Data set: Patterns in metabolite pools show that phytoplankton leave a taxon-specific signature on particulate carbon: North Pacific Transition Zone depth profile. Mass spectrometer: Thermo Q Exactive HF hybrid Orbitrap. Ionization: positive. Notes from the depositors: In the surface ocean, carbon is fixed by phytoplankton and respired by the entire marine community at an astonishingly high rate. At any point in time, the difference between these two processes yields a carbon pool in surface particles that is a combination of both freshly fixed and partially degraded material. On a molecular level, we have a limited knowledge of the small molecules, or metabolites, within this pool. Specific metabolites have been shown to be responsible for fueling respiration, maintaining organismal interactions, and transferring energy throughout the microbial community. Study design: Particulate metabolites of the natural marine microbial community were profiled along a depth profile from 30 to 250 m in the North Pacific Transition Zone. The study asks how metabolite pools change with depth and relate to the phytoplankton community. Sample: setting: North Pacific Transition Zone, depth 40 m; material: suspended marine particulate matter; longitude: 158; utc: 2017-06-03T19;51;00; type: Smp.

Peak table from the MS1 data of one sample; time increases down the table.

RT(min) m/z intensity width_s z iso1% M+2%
7.29 192.888 1.7e5 16 - - -
7.29 315.159 1.4e5 21 - - -
7.31 129.102 2.4e5 18 - - -
7.31 113.091 2.2e5 19 - - -
7.31 656.754 1.6e5 13 - - -
7.31 84.045 1.2e5 17 - - -
7.32 234.918 2.4e5 90 - - -
7.32 194.887 1.4e5 14 - - -
7.34 277.890 1.7e5 16 - - -
7.35 213.094 2.0e5 19 - - -
7.35 658.250 1.3e5 30 - - -
7.37 867.340 1.5e5 10 - - -
7.38 156.077 2.2e5 29 - - -
7.40 118.037 2.6e5 4 - - -
7.40 210.160 1.6e5 23 - - -
7.41 229.166 3.5e5 14 - - -
7.41 351.156 2.3e5 19 - - -
7.43 118.134 2.7e5 16 - - -
7.43 237.171 1.9e5 14 - - -
7.44 223.033 2.3e5 13 - - -
7.44 445.667 2.3e5 16 - - -
7.44 471.015 2.2e5 17 - - -
7.44 81.045 1.4e5 29 - - -
7.46 118.122 3.6e5 13 - - -
7.46 214.099 1.6e5 6 - - -
7.47 227.531 3.5e5 19 - - -
7.48 236.162 2.7e5 13 - - -
7.50 87.094 2.0e5 10 - - -
7.51 352.244 3.3e5 10 - - -
7.51 139.018 2.6e5 30 - - -
7.53 442.869 2.7e5 37 - - -
7.53 64.017 2.1e5 37 - - -
7.54 446.168 3.3e5 37 - - -
7.54 551.211 1.7e5 9 - - -
7.54 247.167 1.7e5 25 - - -
7.56 118.120 2.6e5 7 - - -
7.56 117.147 2.4e5 141 - - -
7.57 227.527 2.4e5 5 - - -
7.57 181.170 2.0e5 7 - - -
7.59 102.055 3.0e5 16 - - -
